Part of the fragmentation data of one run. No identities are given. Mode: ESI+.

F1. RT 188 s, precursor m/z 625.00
Product m/z,Intensity
84.9602,21
105.0702,23
120.0813,100
131.0614,23
133.1007,32
137.0841,21
138.0661,25
174.1289,29
175.0328,49
202.0442,80
220.1338,80
238.1447,77
305.1581,1000
305.3348,37
306.1618,135
307.1635,20
319.1372,59
321.1275,23
393.2479,185
394.2509,36
451.2159,24

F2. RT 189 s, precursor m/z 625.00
Product m/z,Intensity
120.0809,67
138.0662,31
174.1290,21
175.0329,25
202.0443,43
220.1339,51
238.1442,48
305.1580,1000
305.3345,42
306.1616,148
307.1642,23
319.1371,27
321.1264,25
393.2475,180
394.2496,36
451.2151,22

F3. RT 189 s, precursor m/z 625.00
Product m/z,Intensity
120.0808,52
138.0658,37
202.0449,26
220.1334,38
238.1441,34
305.1576,1000
305.3342,41
306.1612,142
307.1631,22
321.1262,23
393.2472,183
394.2499,36
451.2144,24

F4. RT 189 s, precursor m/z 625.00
Product m/z,Intensity
84.9599,24
91.0549,24
120.0810,44
138.0661,48
195.0892,25
201.0470,23
202.0445,22
220.1335,30
238.1442,23
279.0934,23
305.1574,1000
305.3342,36
306.1613,132
307.1634,20
321.1264,25
393.2472,220
394.2500,41
451.2148,30

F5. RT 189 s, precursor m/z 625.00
Product m/z,Intensity
84.9600,41
91.0546,31
101.0601,22
107.0747,20
114.0913,23
120.0810,58
134.0968,28
138.0663,71
146.0962,26
150.0780,24
195.0881,39
201.0474,39
202.0453,24
220.1344,30
279.0944,42
305.1577,1000
305.3348,30
306.1616,128
307.1638,20
321.1242,22
393.2473,364
394.2503,72
451.2158,47

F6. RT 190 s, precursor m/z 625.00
Product m/z,Intensity
84.9599,84
91.0544,62
101.0601,44
107.0738,42
114.0918,52
120.0811,100
121.0882,37
134.0976,74
138.0663,111
146.0966,47
150.0789,67
158.0964,37
160.1113,36
174.1482,40
195.0873,48
201.0477,67
202.0461,49
220.1339,42
222.1492,38
227.1757,37
279.0941,79
305.1577,1000
306.1623,138
379.1945,43
393.2476,944
394.2505,179
451.2162,94
465.1944,37

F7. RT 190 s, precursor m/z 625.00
Product m/z,Intensity
84.9602,70
91.0547,50
101.0600,40
112.1125,36
114.0918,52
120.0809,80
134.0972,59
138.0663,47
146.0961,44
150.0788,41
160.1124,31
174.1483,34
195.0898,33
201.0474,63
202.0450,35
222.1499,32
227.1760,38
264.1608,42
279.0946,78
305.1575,363
306.1626,49
379.1938,41
380.2142,34
393.2472,1000
394.2501,201
425.1446,34
451.2151,82
495.2410,32

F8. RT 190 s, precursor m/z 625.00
Product m/z,Intensity
84.9598,70
91.0545,56
98.0969,31
101.0601,31
107.0742,40
112.1121,40
114.0920,53
120.0810,72
134.0969,59
144.1025,31
146.0967,45
162.0915,30
174.1492,38
201.0469,61
222.1504,32
227.1758,44
245.1361,32
264.1601,39
279.0939,69
305.1575,144
306.1668,31
379.1945,55
380.2105,34
393.2477,1000
394.2503,203
425.1437,39
451.2148,79
495.2423,39

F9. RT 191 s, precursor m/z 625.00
Product m/z,Intensity
84.9600,155
91.0542,96
98.0968,70
107.0745,93
112.1119,68
114.0914,79
120.0811,153
134.0964,106
137.0834,57
144.1014,65
146.0965,91
160.1112,64
162.0919,68
174.1485,73
201.0468,114
222.1492,64
264.1605,71
279.0938,124
305.1560,65
358.2696,67
379.1933,111
380.2140,70
393.2471,1000
394.2498,204
425.1436,98
451.2154,116
495.2403,69
509.2236,58

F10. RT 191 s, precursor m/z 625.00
Product m/z,Intensity
77.0395,100
84.9600,237
91.0545,167
98.0966,109
107.0728,136
112.1128,119
114.0915,117
115.0545,101
120.0811,241
134.0964,186
144.1014,125
146.0963,145
160.1117,129
174.1489,129
176.1436,99
201.0468,182
208.1337,103
220.1336,100
222.1491,104
279.0949,238
358.2708,98
379.1933,203
380.2134,151
393.2469,1000
394.2507,184
425.1422,201
451.2145,202
495.2407,130

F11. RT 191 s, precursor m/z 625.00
Product m/z,Intensity
77.0389,151
84.9602,392
91.0546,286
98.0971,220
107.0732,223
112.1130,176
114.0916,166
120.0810,399
134.0966,339
144.1021,188
146.0967,300
160.1125,266
162.0925,176
174.1490,218
201.0476,322
208.1337,173
220.1344,178
222.1504,244
234.1503,164
279.0942,354
379.1934,342
380.2145,227
392.2163,181
393.2466,1000
394.2504,198
425.1425,391
451.2170,333
495.2419,260

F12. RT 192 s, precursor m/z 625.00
Product m/z,Intensity
77.0390,251
84.9601,614
91.0546,513
98.0970,372
107.0738,354
112.1125,270
120.0812,674
121.0881,256
134.0971,590
144.1020,326
146.0965,525
160.1129,428
162.0915,265
174.1495,290
176.1442,288
201.0472,444
220.1335,287
222.1494,350
275.1472,261
279.0940,599
379.1936,546
380.2127,443
392.2155,337
393.2461,1000
425.1416,837
451.2163,455
495.2405,390
509.2187,261

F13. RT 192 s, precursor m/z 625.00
Product m/z,Intensity
84.9599,643
91.0544,516
98.0964,301
112.1126,294
115.0557,252
120.0811,699
121.0873,235
134.0965,573
137.0848,295
144.1012,354
146.0962,447
160.1122,330
162.0914,259
174.1483,359
176.1445,265
201.0473,526
220.1335,236
222.1498,392
264.1606,305
275.1466,289
279.0940,556
379.1949,428
380.2124,379
392.2139,331
393.2453,719
425.1426,1000
451.2147,468
495.2409,386

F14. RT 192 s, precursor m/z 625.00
Product m/z,Intensity
84.9598,495
91.0545,417
98.0966,292
112.1118,257
120.0810,573
134.0966,555
135.1043,263
144.1022,333
146.0963,360
160.1123,267
162.0914,291
163.0997,264
174.1498,266
186.1281,253
201.0463,382
222.1489,327
234.1485,280
275.1469,279
279.0941,590
379.1933,368
380.2140,382
389.1421,269
392.2162,325
393.2458,517
425.1420,1000
451.2138,344
495.2411,291
509.2220,245

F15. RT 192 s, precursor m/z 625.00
Product m/z,Intensity
84.9601,593
91.0548,528
98.0967,319
115.0549,268
120.0809,504
134.0964,551
135.1029,316
144.1019,331
146.0964,331
162.0915,284
163.1000,299
174.1498,307
186.1275,247
190.1240,237
201.0476,536
222.1494,335
234.1493,243
275.1455,255
279.0942,623
379.1938,400
380.2146,439
389.1429,370
392.2158,318
393.2459,523
425.1418,1000
451.2145,397
495.2404,380
509.2230,246

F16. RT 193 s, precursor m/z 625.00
Product m/z,Intensity
84.9599,539
91.0544,447
98.0966,315
112.1127,241
115.0549,231
120.0806,363
134.0970,609
135.1047,327
144.1020,329
146.0971,316
162.0918,290
163.1001,280
174.1486,233
186.1281,248
201.0467,439
222.1488,263
275.1478,264
279.0939,494
358.2707,217
379.1933,352
380.2137,529
389.1427,371
392.2148,279
393.2457,512
425.1429,1000
451.2146,356
495.2404,353
511.1440,241

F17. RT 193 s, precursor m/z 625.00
Product m/z,Intensity
84.9601,633
91.0544,550
98.0970,387
112.1123,295
115.0543,307
120.0810,412
134.0969,833
135.1037,375
144.1012,401
146.0965,347
162.0927,308
163.0998,442
174.1494,301
201.0475,632
222.1493,320
275.1475,295
279.0950,640
325.0349,323
379.1934,393
380.2151,943
389.1431,357
392.2169,385
393.2471,647
425.1429,1000
451.2156,421
495.2413,442
509.2195,294
511.1429,315

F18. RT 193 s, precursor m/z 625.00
Product m/z,Intensity
84.9602,524
91.0543,489
98.0965,349
112.1130,269
115.0543,282
120.0816,330
134.0968,713
135.1036,397
144.1028,359
146.0969,310
163.0988,395
174.1494,275
190.1240,261
201.0476,560
222.1503,287
226.1067,277
248.1653,303
275.1457,269
279.0941,565
325.0329,269
379.1937,290
380.2148,1000
392.2155,424
393.2473,606
425.1426,810
451.2149,340
495.2409,407
511.1439,274

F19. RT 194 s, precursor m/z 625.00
Product m/z,Intensity
84.9599,495
91.0547,461
98.0968,385
112.1127,240
115.0544,250
120.0815,275
134.0966,664
135.1037,348
144.1017,385
146.0966,299
163.0998,471
174.1494,250
190.1230,288
201.0465,393
248.1651,309
266.1787,255
275.1471,294
279.0944,520
325.0342,281
379.1927,288
380.2154,1000
392.2160,533
393.2458,598
425.1423,851
451.2159,334
495.2405,337
509.2217,246
511.1445,332

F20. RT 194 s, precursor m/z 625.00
Product m/z,Intensity
84.9600,610
91.0544,592
98.0966,441
115.0544,285
120.0812,312
134.0967,692
135.1040,455
144.1013,457
146.0968,393
163.1000,455
174.1485,348
190.1229,428
201.0471,527
222.1493,305
226.1056,314
248.1649,338
275.1467,437
279.0947,564
325.0337,367
379.1924,333
380.2149,1000
392.2157,761
393.2443,747
425.1415,931
451.2163,310
495.2415,401
509.2180,297
511.1437,466

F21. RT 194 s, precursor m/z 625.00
Product m/z,Intensity
84.9600,593
91.0541,539
98.0965,417
134.0972,618
135.1031,345
144.1028,510
146.0962,344
163.1001,479
174.1492,291
190.1230,490
201.0462,464
222.1492,271
226.1055,296
242.1748,267
266.1813,286
275.1472,443
279.0938,503
325.0341,355
379.1936,268
380.2153,734
389.1797,271
392.2164,899
393.2457,829
425.1422,1000
451.2141,291
495.2422,422
509.2205,320
511.1428,806

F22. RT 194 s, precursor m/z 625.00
Product m/z,Intensity
84.9600,452
91.0546,422
98.0971,308
115.0548,215
120.0806,211
134.0966,396
135.1031,284
144.1026,381
146.0964,251
163.0993,310
174.1490,246
190.1226,504
201.0464,358
222.1482,229
226.1066,231
242.1754,238
248.1645,217
275.1474,340
279.0933,372
325.0326,271
380.2151,438
389.1795,249
392.2161,591
393.2461,730
425.1412,750
495.2398,344
509.2229,255
511.1427,1000

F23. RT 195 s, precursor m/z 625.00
Product m/z,Intensity
84.9602,344
91.0546,295
98.0965,229
112.0400,200
120.0810,196
134.0967,328
135.1034,249
144.1017,298
146.0977,223
163.0989,246
174.1497,189
190.1231,510
201.0467,286
222.1493,177
242.1751,169
266.1815,169
275.1465,200
279.0956,351
325.0336,234
380.2158,406
389.1784,240
392.2159,415
393.2462,587
425.1420,592
495.2422,324
509.2216,197
511.1426,1000
512.1461,181

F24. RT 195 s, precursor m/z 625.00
Product m/z,Intensity
84.9602,381
91.0546,345
98.0971,241
112.0406,206
120.0808,185
134.0966,337
135.1032,259
144.1015,253
146.0972,230
148.1124,172
163.0991,268
174.1485,179
190.1228,598
201.0469,312
222.1490,168
248.1645,223
266.1820,183
275.1454,169
279.0945,359
325.0335,239
380.2152,483
389.1798,284
392.2163,425
393.2458,660
425.1426,656
495.2416,333
509.2210,229
511.1426,1000

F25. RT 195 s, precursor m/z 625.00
Product m/z,Intensity
84.9600,455
91.0549,421
98.0971,272
115.0551,244
120.0811,224
134.0970,404
135.1047,383
144.1023,255
146.0968,302
163.0994,391
174.1487,276
190.1231,739
201.0470,360
222.1488,237
242.1754,241
248.1653,294
266.1801,232
275.1459,233
279.0926,352
325.0334,345
380.2152,714
389.1779,364
392.2159,645
393.2451,1000
425.1424,964
495.2401,458
509.2213,307
511.1425,844

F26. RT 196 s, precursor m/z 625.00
Product m/z,Intensity
84.9602,379
91.0548,364
98.0972,217
120.0812,213
134.0972,361
135.1041,297
146.0968,237
148.1130,227
163.0992,339
174.1493,214
190.1229,545
201.0469,354
222.1497,207
242.1761,298
248.1640,244
266.1818,229
275.1475,288
279.0950,419
325.0331,328
380.2159,596
389.1797,311
392.2155,500
393.2458,877
394.2495,208
425.1428,1000
495.2419,417
509.2204,292
511.1432,460

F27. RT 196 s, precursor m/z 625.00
Product m/z,Intensity
84.9599,272
91.0544,291
115.0546,159
134.0965,253
135.1043,201
146.0968,166
163.0999,257
174.1488,171
184.0741,161
190.1232,273
201.0471,267
222.1495,189
232.1335,169
242.1750,242
248.1642,168
266.1818,169
275.1464,157
279.0939,320
325.0332,226
380.2155,331
389.1793,203
392.2153,306
393.2456,631
425.1428,1000
426.1452,175
495.2421,301
509.2202,201
511.1422,159

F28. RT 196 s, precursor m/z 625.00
Product m/z,Intensity
84.9597,137
91.0549,187
112.1128,87
115.0550,111
134.0970,148
135.1039,129
146.0968,87
163.0993,155
174.1495,98
190.1227,133
201.0476,162
222.1494,135
232.1348,138
242.1754,131
248.1651,106
266.1819,129
275.1457,86
279.0963,191
325.0337,178
380.2153,191
389.1786,135
392.2156,138
393.2469,432
394.2491,86
425.1426,1000
426.1464,187
495.2400,181
509.2218,141

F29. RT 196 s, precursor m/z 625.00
Product m/z,Intensity
84.9600,118
91.0544,149
115.0542,100
120.0811,67
134.0968,122
135.1042,106
146.0971,79
149.0238,71
163.1008,124
174.1490,77
190.1230,78
201.0479,128
204.9817,69
222.1491,143
232.1341,108
242.1763,79
248.1647,92
266.1818,98
279.0945,135
325.0334,154
380.2155,100
389.1778,103
393.2468,438
394.2496,80
425.1421,1000
426.1455,182
495.2406,144
509.2207,100

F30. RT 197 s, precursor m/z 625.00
Product m/z,Intensity
84.9601,119
91.0546,148
115.0545,92
120.0817,68
134.0970,144
135.1046,99
149.0235,88
163.0993,133
169.0786,78
174.1486,80
201.0471,113
204.9815,79
222.1487,179
232.1340,83
248.1647,101
266.1802,78
279.0953,124
325.0338,153
357.0199,74
363.1629,75
380.2170,79
389.1790,92
393.2473,693
394.2494,139
425.1427,1000
426.1462,169
495.2416,156
509.2210,106

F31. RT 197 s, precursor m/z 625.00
Product m/z,Intensity
84.9600,111
91.0546,132
115.0547,99
134.0967,152
135.1035,116
146.0968,71
149.0239,87
163.1000,165
166.0868,68
169.0782,78
174.1497,82
201.0472,112
204.9819,92
222.1498,174
248.1649,102
279.0935,120
285.0949,67
325.0333,157
363.1643,85
366.2365,81
385.9730,79
389.1793,85
393.2474,1000
394.2500,219
425.1425,708
426.1458,133
495.2404,163
509.2209,103

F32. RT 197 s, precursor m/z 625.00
Product m/z,Intensity
84.9601,105
91.0541,112
108.0813,60
115.0546,77
121.0896,63
134.0967,155
135.1039,138
146.0968,76
149.0239,79
163.0997,173
174.1488,86
201.0474,96
204.9807,88
222.1489,134
248.1652,121
266.1788,59
279.0947,104
285.0966,60
325.0338,150
357.0197,82
363.1623,88
385.9726,68
389.1783,72
393.2474,1000
394.2496,196
425.1425,354
495.2415,156
509.2199,95

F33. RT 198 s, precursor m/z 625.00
Product m/z,Intensity
84.9602,122
91.0544,161
107.0740,81
108.0808,108
115.0541,83
134.0971,244
135.1039,228
146.0968,114
149.0233,114
163.0995,265
166.0870,88
174.1488,114
201.0468,126
204.9818,116
222.1494,180
248.1652,203
279.0943,124
325.0337,232
348.1635,75
357.0193,89
363.1640,136
385.9724,86
389.1798,125
393.2475,1000
394.2495,213
425.1430,226
495.2416,208
509.2214,118

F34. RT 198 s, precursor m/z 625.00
Product m/z,Intensity
84.9602,208
91.0548,287
107.0737,180
108.0812,234
134.0966,430
135.1041,385
146.0961,203
149.0240,184
163.0998,488
166.0870,133
174.1495,190
201.0472,242
204.9820,167
222.1494,339
236.9380,137
242.9549,135
248.1649,332
279.0945,283
325.0338,482
357.0205,145
363.1628,288
385.9726,140
389.1787,202
393.2469,1000
394.2488,195
425.1425,137
495.2410,344
509.2212,201

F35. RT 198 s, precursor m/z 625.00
Product m/z,Intensity
84.9603,332
91.0543,527
107.0744,345
108.0811,431
120.0812,235
121.0892,327
134.0968,632
135.1040,575
146.0968,298
149.0235,296
163.0991,687
166.0867,237
174.1489,353
201.0473,470
222.1490,674
236.9388,266
242.9560,326
248.1652,507
279.0938,511
319.0172,284
325.0331,1000
349.1826,292
363.1633,572
389.1786,333
393.2464,565
495.2421,541
509.2222,308
621.0593,259

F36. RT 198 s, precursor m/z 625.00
Product m/z,Intensity
84.9598,265
91.0549,548
107.0731,272
108.0810,387
114.0924,202
115.0553,208
121.0893,366
134.0966,454
135.1047,393
146.0965,246
149.0237,253
163.1002,438
174.1493,342
201.0473,358
222.1493,670
236.9386,266
242.9551,272
248.1644,377
278.1758,198
279.0948,432
319.0173,274
325.0338,1000
349.1841,383
363.1631,485
393.2086,215
495.2418,461
509.2203,277
621.0607,254

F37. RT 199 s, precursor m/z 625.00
Product m/z,Intensity
84.9603,260
91.0544,581
107.0754,371
108.0808,454
114.0913,238
115.0547,194
120.0813,242
121.0895,506
134.0970,405
135.1046,306
146.0966,230
149.0236,291
163.0993,378
174.1486,303
201.0465,432
222.1493,785
236.9382,251
242.9549,279
248.1647,315
278.1762,226
279.0945,514
319.0168,279
325.0336,1000
349.1841,642
363.1634,615
495.2410,438
509.2209,246
621.0594,250

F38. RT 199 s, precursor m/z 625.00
Product m/z,Intensity
84.9599,268
91.0546,603
107.0740,341
108.0812,476
120.0815,236
121.0887,638
134.0971,387
135.1049,260
149.0235,337
163.1006,327
174.1484,310
201.0471,399
204.9815,276
222.1491,903
236.9380,241
242.9556,283
248.1649,262
278.1746,235
279.0945,449
319.0155,252
325.0335,1000
349.1835,920
357.0189,264
363.1635,708
385.9726,264
457.1136,360
495.2412,465
509.2208,282

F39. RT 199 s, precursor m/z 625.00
Product m/z,Intensity
84.9604,203
91.0544,299
107.0742,208
108.0808,332
120.0807,162
121.0894,574
134.0969,222
149.0239,285
174.1488,217
201.0473,231
204.9817,285
222.1493,633
242.9553,167
248.1653,167
278.1757,171
279.0943,317
325.0343,641
349.1834,1000
350.1869,175
357.0187,296
363.1628,559
385.9720,275
457.1131,393
461.2005,171
495.2409,334
509.2193,190
577.1570,165
595.1668,166

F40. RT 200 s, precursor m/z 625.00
Product m/z,Intensity
84.9604,131
91.0544,169
107.0735,147
108.0809,224
121.0890,461
134.0973,127
149.0239,195
174.1491,144
201.0466,156
204.9810,260
222.1494,489
278.1751,127
279.0944,171
325.0338,276
349.1835,1000
350.1862,154
357.0184,240
363.1628,408
385.9724,252
392.2162,111
409.0960,125
457.1131,263
461.1997,245
495.2406,214
509.2175,123
577.1557,134
595.1659,141
617.1478,134

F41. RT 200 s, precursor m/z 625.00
Product m/z,Intensity
84.9599,92
91.0544,94
107.0743,123
108.0812,189
120.0809,87
121.0320,88
121.0891,416
134.0968,87
149.0239,147
174.1485,104
201.0475,90
204.9814,211
222.1491,400
278.1748,85
279.0938,97
325.0335,87
349.1835,1000
350.1870,146
357.0188,191
363.1625,303
385.9720,169
392.2151,123
457.1125,154
461.1997,291
495.2405,147
509.2206,84
595.1663,83
617.1487,126

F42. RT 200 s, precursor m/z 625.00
Product m/z,Intensity
84.9602,69
91.0548,63
107.0744,116
108.0811,163
120.0817,73
121.0893,369
134.0968,59
149.0237,98
172.1121,60
174.1489,75
201.0463,55
204.9819,132
222.1496,361
223.1507,58
255.0852,68
278.1739,75
279.0952,78
349.1838,1000
350.1873,155
357.0185,115
363.1631,224
385.9723,104
392.2149,81
457.1147,67
461.1996,231
495.2407,115
509.2192,59
617.1471,56

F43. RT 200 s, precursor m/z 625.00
Product m/z,Intensity
84.9603,57
91.0547,43
107.0743,77
108.0810,113
120.0814,54
121.0891,326
122.0939,48
134.0972,42
149.0240,66
172.1124,49
174.1487,52
201.0462,50
204.9809,66
222.1494,308
223.1523,45
255.0839,54
278.1753,54
279.0945,61
349.1834,1000
350.1877,157
357.0187,58
363.1626,165
365.1571,35
385.9712,53
392.2151,48
461.1997,131
495.2404,83
509.2216,42

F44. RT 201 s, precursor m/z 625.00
Product m/z,Intensity
84.9602,53
91.0545,31
107.0735,49
108.0813,78
120.0810,49
121.0888,313
122.0941,45
133.0864,33
134.0968,34
149.0238,42
172.1120,34
174.1486,46
201.0468,34
222.1494,254
223.1522,40
255.0847,55
278.1752,43
279.0940,39
305.1573,30
349.1837,1000
350.1873,145
351.1872,27
363.1628,127
365.1588,28
392.2127,30
461.1999,66
495.2404,68
509.2207,34

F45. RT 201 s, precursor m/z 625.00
Product m/z,Intensity
84.9599,39
91.0551,27
107.0741,30
108.0806,45
120.0815,46
121.0890,324
122.0941,46
133.0860,28
134.0972,27
149.0238,29
172.1132,30
174.1483,40
201.0468,24
222.1495,223
223.1511,31
255.0844,46
278.1762,36
279.0951,32
305.1575,22
349.1836,1000
349.3728,27
350.1871,148
351.1893,24
363.1629,101
365.1583,29
461.1997,33
495.2418,61
509.2220,25

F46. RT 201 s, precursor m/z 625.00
Product m/z,Intensity
84.9602,38
89.0596,20
91.0547,25
108.0810,27
120.0811,48
121.0891,343
122.0941,43
133.0864,29
134.0964,22
149.0240,25
174.1494,47
201.0466,28
222.1497,205
223.1518,31
245.1345,22
255.0847,41
278.1753,37
279.0948,32
305.1580,24
349.1836,1000
349.3731,29
350.1870,153
351.1896,23
363.1627,84
365.1564,28
461.2002,23
495.2422,52
509.2201,23

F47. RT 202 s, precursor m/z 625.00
Product m/z,Intensity
84.9599,34
91.0549,23
120.0813,45
121.0890,345
122.0937,44
133.0863,30
149.0236,22
174.1490,48
201.0478,31
222.1494,181
223.1520,26
245.1361,24
255.0845,42
278.1751,38
279.0942,29
349.1835,1000
349.3728,29
350.1869,147
351.1888,24
363.1623,81
365.1568,26
461.2000,28
495.2411,52

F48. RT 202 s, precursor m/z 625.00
Product m/z,Intensity
84.9600,35
91.0546,22
120.0813,41
121.0889,334
122.0939,43
133.0855,28
149.0242,24
174.1487,51
201.0472,23
222.1493,174
223.1521,26
245.1357,28
255.0842,44
278.1748,58
279.0942,30
349.1834,1000
349.3727,31
350.1870,155
351.1893,23
363.1627,83
365.1579,29
461.1996,28
495.2422,49

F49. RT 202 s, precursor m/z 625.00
Product m/z,Intensity
84.9599,29
89.0600,20
91.0545,21
120.0811,39
121.0891,313
122.0940,39
133.0859,22
149.0238,21
174.1489,45
201.0471,25
222.1491,146
223.1510,22
245.1356,25
255.0846,39
259.1161,21
278.1748,58
279.0937,29
305.1561,21
349.1835,1000
349.3730,32
350.1871,150
351.1885,23
363.1630,87
365.1581,29
461.2006,22
495.2408,42

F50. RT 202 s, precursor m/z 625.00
Product m/z,Intensity
84.9603,33
89.0597,20
91.0543,20
120.0809,39
121.0890,307
122.0938,39
133.0861,26
174.1480,36
201.0470,24
222.1489,134
223.1508,21
245.1366,27
255.0843,36
259.1150,21
278.1754,46
279.0942,30
305.1565,22
349.1833,1000
349.3724,33
350.1871,156
351.1889,23
363.1627,82
365.1569,28
495.2417,43

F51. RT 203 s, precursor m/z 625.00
Product m/z,Intensity
84.9602,31
89.0602,20
91.0543,21
120.0813,40
121.0890,288
122.0935,39
133.0858,25
174.1486,28
201.0468,22
222.1493,136
223.1522,22
245.1359,28
255.0851,36
259.1159,23
278.1754,34
279.0934,28
349.1837,1000
349.3729,34
350.1870,145
351.1891,23
363.1630,79
365.1567,27
495.2411,39

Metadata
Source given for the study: cover crops
Method: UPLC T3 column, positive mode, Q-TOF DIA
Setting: hydroponic
Material: root exudate
Title: CoverCrop RootExudates LCMS/MS DIA
